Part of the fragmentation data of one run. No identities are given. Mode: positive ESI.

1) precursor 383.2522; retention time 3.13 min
dominant:
323.225
major:
383.256
trace:
341.223 341.238 365.327

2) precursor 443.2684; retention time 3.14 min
dominant:
323.226
major:
309.209 383.249 443.268
trace:
341.238

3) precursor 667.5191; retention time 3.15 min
dominant:
667.519
minor:
309.211 323.225 607.498
trace:
327.224 383.245

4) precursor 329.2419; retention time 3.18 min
dominant:
329.243
major:
98.985
minor:
174.990 251.004 252.998
trace:
57.073 176.988 270.137 287.188 312.325

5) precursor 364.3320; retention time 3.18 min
dominant:
323.226 329.296 347.308
minor:
253.251 254.255 255.258 327.289 328.296 364.328
trace:
273.270

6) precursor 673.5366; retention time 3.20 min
dominant:
329.241 673.534
minor:
367.283 613.489
trace:
315.225 329.285 389.259 389.277 613.405 613.524

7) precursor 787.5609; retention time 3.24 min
dominant:
443.267 787.562
major:
309.211 727.544
minor:
383.250 635.491
trace:
653.492 653.522 667.513 695.525

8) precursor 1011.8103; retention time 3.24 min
dominant:
667.522 1011.807
minor:
309.215 951.626
trace:
383.252 635.493 727.512 727.550 727.568 951.715

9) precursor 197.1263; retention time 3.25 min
dominant:
113.036 197.128
major:
114.950 141.090 155.081 155.974 180.123
minor:
113.955 152.923 179.150

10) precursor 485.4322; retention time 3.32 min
dominant:
100.113 485.429
minor:
323.225 324.235 326.281 425.243
trace:
365.214 365.245 468.322 468.360

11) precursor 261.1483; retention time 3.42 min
dominant:
98.977
major:
99.979 158.998 200.059
minor:
140.002 141.006 159.035 160.040 201.056 216.970

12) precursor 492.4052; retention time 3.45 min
dominant:
102.128 492.403
major:
363.176 475.294
minor:
149.024 251.041 307.108 391.290 419.235
trace:
100.115

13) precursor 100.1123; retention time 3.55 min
dominant:
55.057 83.087 100.115
major:
58.069
minor:
53.042
trace:
53.058 58.030 59.059 59.070 69.035

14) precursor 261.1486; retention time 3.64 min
dominant:
98.976
major:
99.981 141.005 159.031 160.034
minor:
140.003 141.042 160.001 201.023 201.063

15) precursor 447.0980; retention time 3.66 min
dominant:
341.022 429.080 429.106
major:
149.026 280.921 282.971 387.049 429.372 431.078
minor:
223.064

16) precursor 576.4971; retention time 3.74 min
dominant:
559.471 576.495
major:
279.232
minor:
523.451 541.459
trace:
261.217 375.323 417.375 447.347 558.455

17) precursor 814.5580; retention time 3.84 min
dominant:
814.553
minor:
184.073 796.544
trace:
496.339 778.510 778.527 778.548 796.608 811.980

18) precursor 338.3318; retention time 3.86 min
dominant:
338.332
major:
237.122 321.306
minor:
83.087 84.083 101.058 255.147 296.203 321.183 321.244

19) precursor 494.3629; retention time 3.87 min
dominant:
494.357
major:
322.348
minor:
102.128 103.132 340.357 374.271 434.293 476.343
trace:
420.315 477.385

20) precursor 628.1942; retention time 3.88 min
dominant:
355.070 371.101 628.192
major:
223.062 445.119
minor:
266.999 281.050 341.017 429.091 593.153

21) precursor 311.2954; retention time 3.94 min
dominant:
311.297
major:
239.237
minor:
57.077 71.087 83.089 294.178 294.185
trace:
121.093 181.185 184.104

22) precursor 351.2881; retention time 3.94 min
dominant:
351.287
minor:
98.979 127.089 209.165 268.122 309.164
trace:
113.059 209.150 266.146 333.316

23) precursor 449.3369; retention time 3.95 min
dominant:
59.064 449.332
trace:
221.198 273.071 305.238 311.017 329.015 366.209 431.343

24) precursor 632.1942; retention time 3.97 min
dominant:
358.063 597.153 632.191
major:
356.069 357.074 359.066 373.111 375.097 433.081 449.116

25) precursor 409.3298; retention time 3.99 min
dominant:
409.327
major:
149.022 392.286
minor:
150.027 167.034
trace:
168.039 262.150 279.166 280.166 391.354

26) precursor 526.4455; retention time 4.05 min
dominant:
526.444
major:
88.114 491.453
minor:
185.087 438.431 473.436 509.407 509.466
trace:
508.363 509.337

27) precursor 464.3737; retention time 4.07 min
dominant:
74.097 464.370
major:
341.015 355.073 447.109
minor:
147.061 207.028 223.061 281.046 343.024

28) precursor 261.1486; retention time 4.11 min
dominant:
98.975
major:
140.006 141.006 141.046 158.992 160.037 201.027
minor:
99.996 201.062 227.208

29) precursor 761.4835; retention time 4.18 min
dominant:
219.174 761.486
minor:
701.402 744.463
trace:
179.106 184.072 203.144 619.401 632.330 688.395

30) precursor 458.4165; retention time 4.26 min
dominant:
88.113 398.295 458.412
minor:
155.031 349.317 398.257 423.353 427.238 440.355 441.427

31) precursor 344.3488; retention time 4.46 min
dominant:
344.349
major:
327.077
minor:
327.012
trace:
98.984 152.064 174.991 228.081 233.034 250.999 251.048

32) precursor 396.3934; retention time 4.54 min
dominant:
59.063 338.343 396.395
minor:
303.300 321.313
trace:
55.059 88.112 95.102 338.368 379.219

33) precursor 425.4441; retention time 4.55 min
dominant:
88.113
major:
425.447
minor:
88.078
trace:
102.133 107.090 339.169 360.308 408.375

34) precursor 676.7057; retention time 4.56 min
dominant:
338.341 339.345
minor:
321.315 322.318
trace:
97.102 135.117 268.265 303.307 304.309

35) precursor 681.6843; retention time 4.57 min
dominant:
344.349
major:
681.682
minor:
621.311
trace:
343.350 509.186 565.261 621.415 621.446 622.312

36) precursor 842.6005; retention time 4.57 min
dominant:
842.591
minor:
184.074 806.567 824.582
trace:
413.258 414.264 451.372 452.371 824.517 839.912

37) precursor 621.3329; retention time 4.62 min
dominant:
509.184 565.244
major:
453.121
minor:
223.052 271.206 279.114 335.176 397.059 433.153
trace:
215.143

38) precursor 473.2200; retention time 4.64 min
dominant:
417.159
major:
473.221
minor:
147.020 361.096
trace:
147.117 159.020 165.031 210.991 229.003 305.035

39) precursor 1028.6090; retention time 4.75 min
dominant:
621.308
major:
638.335
minor:
565.247 1028.610
trace:
391.282 509.183

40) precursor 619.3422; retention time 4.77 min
dominant:
431.136

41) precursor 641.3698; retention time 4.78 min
dominant:
624.319
minor:
511.189 512.192 568.252
trace:
336.181 455.127 456.130 510.185 567.253 623.310

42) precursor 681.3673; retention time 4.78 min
dominant:
621.310
major:
509.185 565.247
minor:
279.114 335.178 453.122 681.376
trace:
215.142 223.051 271.206

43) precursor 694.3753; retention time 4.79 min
dominant:
579.536 621.308
major:
74.098 509.182
minor:
184.073 453.126 509.213 565.252 621.367
trace:
223.062

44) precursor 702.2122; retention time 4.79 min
dominant:
355.069 371.101 702.212
major:
341.018 429.087 445.120
minor:
223.063 266.999 281.050 667.176

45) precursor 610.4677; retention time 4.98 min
dominant:
431.387 610.465
major:
165.092
minor:
355.064
trace:
221.085 266.992 400.977 557.258 593.455 593.472

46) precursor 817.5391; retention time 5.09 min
dominant:
688.396 713.489
major:
184.072 219.174 470.230 503.294 526.289 632.329 744.460 757.535

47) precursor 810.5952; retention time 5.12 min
dominant:
810.590
major:
792.586
minor:
184.073 750.463
trace:
184.094 638.461 697.519 751.544 752.526 793.561

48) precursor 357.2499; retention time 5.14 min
dominant:
348.244 357.246
major:
162.946 340.327
minor:
118.917 222.025 236.230 250.184 264.270 340.362

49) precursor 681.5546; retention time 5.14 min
dominant:
681.553
major:
622.477
minor:
498.484
trace:
468.477 474.468 492.479 498.532 621.299 621.328 679.367

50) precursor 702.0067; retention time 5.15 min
dominant:
184.072
major:
702.006
minor:
185.076
trace:
86.097 125.001 456.267 474.461 672.452 684.540 700.336

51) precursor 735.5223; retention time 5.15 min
dominant:
697.523 735.527
major:
638.460 676.465 677.539
minor:
444.241 552.441 552.483 675.968 705.501

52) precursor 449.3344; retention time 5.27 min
dominant:
59.063 449.340
minor:
271.135 366.221 419.237 419.259 419.765
trace:
150.033 301.146

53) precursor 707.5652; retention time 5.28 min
dominant:
707.564
major:
648.492
minor:
524.501
trace:
184.077 280.250 474.472 494.490 500.489 518.500

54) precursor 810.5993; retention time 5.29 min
dominant:
810.593
major:
792.586
minor:
184.072
trace:
185.079 723.535 724.553 725.515 725.561 790.095 808.021

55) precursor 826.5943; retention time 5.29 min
dominant:
808.583 826.589
minor:
184.073

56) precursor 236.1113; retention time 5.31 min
dominant:
159.066 236.115
minor:
135.058 180.110 194.104 219.089 219.135
trace:
179.105 219.053 219.110

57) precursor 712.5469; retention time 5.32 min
dominant:
712.538
major:
701.558
minor:
184.072 529.479 653.458 664.465
trace:
500.483 540.472 664.438 702.557

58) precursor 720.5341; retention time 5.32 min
dominant:
720.531
minor:
500.482 518.487 690.994
trace:
280.270 461.792 650.426 680.416 680.440 691.488

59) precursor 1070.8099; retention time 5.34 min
dominant:
1070.807
minor:
720.532 723.548
trace:
500.485 664.478 721.032 812.077 863.541 968.859

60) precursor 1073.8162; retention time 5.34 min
dominant:
723.539
major:
1073.810
minor:
540.475 664.467 724.545
trace:
664.508 1044.023

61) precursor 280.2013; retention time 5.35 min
dominant:
98.975 149.023 150.028 202.045 238.156
major:
169.098 201.049 206.098 210.124 210.158

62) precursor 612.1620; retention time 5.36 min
dominant:
281.050 355.070 612.166
major:
223.061 297.081
minor:
207.029 266.997 299.052 371.109 595.142

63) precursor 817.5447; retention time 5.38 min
dominant:
817.541
major:
219.173
minor:
564.345 632.343 688.409 782.496
trace:
521.249 688.383 758.393 782.526

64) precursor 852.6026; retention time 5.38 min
dominant:
834.598 852.605
minor:
184.073
trace:
575.497 669.481 669.521 793.528 849.869

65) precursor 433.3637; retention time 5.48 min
dominant:
433.365
minor:
127.074 166.087 289.283 307.298 415.356
trace:
55.058 81.076 149.018 163.148

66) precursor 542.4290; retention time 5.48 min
dominant:
542.429
major:
114.066 507.334
minor:
225.007 253.040
trace:
165.090 235.026 477.294 507.311 525.354

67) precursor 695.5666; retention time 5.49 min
dominant:
695.565
major:
636.491
minor:
512.502 580.541
trace:
482.491 488.486 580.586

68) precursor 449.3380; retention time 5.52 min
dominant:
59.063 449.341
minor:
59.077 85.103 149.035 160.126 283.156 350.347 366.183 431.385

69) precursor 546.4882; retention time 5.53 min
dominant:
100.115
minor:
83.087 299.947 341.331 487.274

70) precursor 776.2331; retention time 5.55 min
dominant:
776.232
major:
355.070 371.101 429.087 445.119 593.452
minor:
281.050 503.106 717.450 741.196

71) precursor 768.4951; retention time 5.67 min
dominant:
768.497
major:
184.072
minor:
359.254 627.520 709.429 750.551
trace:
162.952 526.348 709.394 766.096

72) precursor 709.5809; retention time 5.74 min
dominant:
709.580
minor:
526.515 650.507
trace:
184.073 496.508 520.524 526.548 650.534 703.565 707.357

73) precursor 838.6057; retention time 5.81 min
dominant:
780.552
major:
838.608
minor:
184.073 820.623

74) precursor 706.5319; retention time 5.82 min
dominant:
184.073
major:
185.076 186.077
minor:
187.080 688.569
trace:
125.000 704.343

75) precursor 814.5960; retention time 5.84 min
dominant:
756.549
major:
184.070
minor:
796.607 814.588
trace:
627.521 629.542 631.462 631.500 755.441 796.652

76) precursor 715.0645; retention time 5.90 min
dominant:
184.073 574.489 703.574 704.575 715.060
major:
666.485 667.484
minor:
542.487 543.494 573.487

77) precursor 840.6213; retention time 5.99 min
dominant:
782.563
minor:
184.073 757.554 822.622
trace:
655.552 657.496 756.562 781.513 804.556

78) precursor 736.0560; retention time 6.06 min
dominant:
736.058
minor:
184.072 706.515
trace:
185.078 186.075 522.532 528.510 547.532 552.540 707.020

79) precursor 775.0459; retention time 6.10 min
dominant:
775.051
minor:
522.520 623.515 646.929 684.461
trace:
184.074 478.335 550.326 550.351 745.520

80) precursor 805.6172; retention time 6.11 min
dominant:
184.073 622.487 746.479
minor:
600.505 621.480 745.484 782.561
trace:
146.982

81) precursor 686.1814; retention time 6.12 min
dominant:
355.070 686.184
major:
281.051 371.102
minor:
223.065 267.000 297.081 341.019 429.091 669.147

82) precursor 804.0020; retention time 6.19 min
dominant:
621.485 745.476
minor:
184.074 599.509
trace:
146.980 313.277 489.235 782.566 783.559 802.000

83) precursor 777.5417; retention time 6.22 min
dominant:
777.545
minor:
478.329 502.330 575.505
trace:
184.075 576.495 649.417 649.930 737.421 772.496

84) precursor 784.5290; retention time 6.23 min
dominant:
184.073
major:
185.075 186.077
minor:
124.999 782.070
trace:
86.097

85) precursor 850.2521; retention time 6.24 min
dominant:
850.246
major:
355.070 371.101
minor:
281.050 297.087 341.021 429.090 445.117 815.208
trace:
519.142

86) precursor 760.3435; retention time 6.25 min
dominant:
184.073 185.076
major:
186.078
minor:
125.000 758.148
trace:
86.098 497.341 498.345

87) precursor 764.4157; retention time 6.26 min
dominant:
623.502
minor:
579.533
trace:
184.074

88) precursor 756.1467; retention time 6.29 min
dominant:
184.073
trace:
185.072

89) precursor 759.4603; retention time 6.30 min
dominant:
184.073
major:
185.075 757.151
minor:
125.000 184.857 184.963
trace:
86.098 496.337 497.345 576.508

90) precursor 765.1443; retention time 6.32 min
dominant:
580.535 624.505
minor:
579.533 623.502
trace:
184.073 575.498 576.503 582.514 706.505

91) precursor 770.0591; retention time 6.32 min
dominant:
184.072 758.567 759.571
major:
580.536 721.472 770.053
minor:
502.324 581.535 597.482 722.494

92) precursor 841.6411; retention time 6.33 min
dominant:
758.568
minor:
184.072 783.573
trace:
656.568

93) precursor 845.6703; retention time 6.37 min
dominant:
758.567
major:
845.662
minor:
184.072
trace:
786.579 787.581 787.613

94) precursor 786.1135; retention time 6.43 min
dominant:
184.073
major:
185.076
minor:
186.077
trace:
124.999 784.080

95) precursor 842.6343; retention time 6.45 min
dominant:
784.580
minor:
184.072
trace:
659.493 759.574 783.476

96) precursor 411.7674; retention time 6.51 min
dominant:
345.210
major:
319.194 411.772
minor:
295.194 321.207
trace:
86.099 125.000 162.948 163.016 346.218

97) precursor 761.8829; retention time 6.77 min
dominant:
184.073
major:
185.076
minor:
125.000 759.157
trace:
86.098 496.340 497.342 578.522

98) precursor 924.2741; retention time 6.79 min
dominant:
924.268
major:
355.068
minor:
341.013 371.099 429.088 445.118 889.219
trace:
266.999 281.052 889.247

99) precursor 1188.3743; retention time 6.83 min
dominant:
782.568 810.591 834.626 1188.374
major:
760.577 782.545 808.538 808.570 808.592 834.590

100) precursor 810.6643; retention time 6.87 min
dominant:
184.073
major:
808.015
minor:
125.000 184.858 184.963 185.067 185.169 524.370
trace:
86.098 526.328

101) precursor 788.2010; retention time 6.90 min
dominant:
184.073
major:
185.076
minor:
186.078 786.086
trace:
124.999

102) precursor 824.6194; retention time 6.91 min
dominant:
824.610
minor:
184.072
trace:
603.535 608.569 765.476 821.968

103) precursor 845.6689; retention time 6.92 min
dominant:
787.603
minor:
184.072 786.593
trace:
185.077

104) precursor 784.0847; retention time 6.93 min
dominant:
184.072
trace:
124.999 185.076 186.073 603.534 760.614 781.136 782.068

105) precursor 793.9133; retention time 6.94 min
dominant:
184.073 652.536
minor:
125.003 185.081 604.543 652.567 653.552 734.531
trace:
185.104 653.514

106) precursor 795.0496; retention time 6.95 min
dominant:
184.073 786.595
minor:
653.549 654.557 787.602
trace:
124.998 185.077 782.564 793.032 793.073

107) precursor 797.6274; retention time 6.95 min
dominant:
797.626
minor:
184.073 786.596
trace:
185.075 502.325 625.515 749.508 787.603 795.077

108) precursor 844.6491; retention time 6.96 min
dominant:
786.600
minor:
184.073

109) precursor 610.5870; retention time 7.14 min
dominant:
610.585
major:
575.493
minor:
59.063
trace:
312.255 313.267 337.281 339.274 534.525 593.494 608.615

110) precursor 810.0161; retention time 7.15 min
dominant:
184.073
minor:
750.506 785.645
trace:
124.998 625.543 626.504 751.512 784.604 807.632 808.078

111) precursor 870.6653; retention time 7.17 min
dominant:
812.615
major:
870.662
minor:
184.072

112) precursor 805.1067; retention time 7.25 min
dominant:
805.117
major:
184.070 580.532 746.602
minor:
579.539 581.537 587.381 664.584 747.627 775.575

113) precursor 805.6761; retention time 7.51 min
dominant:
805.672
minor:
184.074
trace:
622.613 664.571 746.468 746.600 776.095 788.618 799.661 803.086

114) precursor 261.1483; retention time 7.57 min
dominant:
98.978
major:
99.980 140.001 158.998
minor:
141.009 159.033 159.997 160.040 201.066 244.136

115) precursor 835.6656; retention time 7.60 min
dominant:
835.660
major:
776.589
minor:
652.598
trace:
184.073

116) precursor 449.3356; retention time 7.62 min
dominant:
419.311
major:
449.336
minor:
59.064 162.947 262.251 410.298 419.814
trace:
184.068 222.020 428.337

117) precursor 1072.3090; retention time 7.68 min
dominant:
1072.305
minor:
355.070 371.101 429.086 445.116 1037.265
trace:
281.051 341.018 503.106 519.138

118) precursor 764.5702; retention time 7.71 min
dominant:
184.072 579.536
major:
577.523
minor:
102.126 185.071 185.086 186.078 577.546 623.511

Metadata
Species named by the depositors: Homo sapiens
Project: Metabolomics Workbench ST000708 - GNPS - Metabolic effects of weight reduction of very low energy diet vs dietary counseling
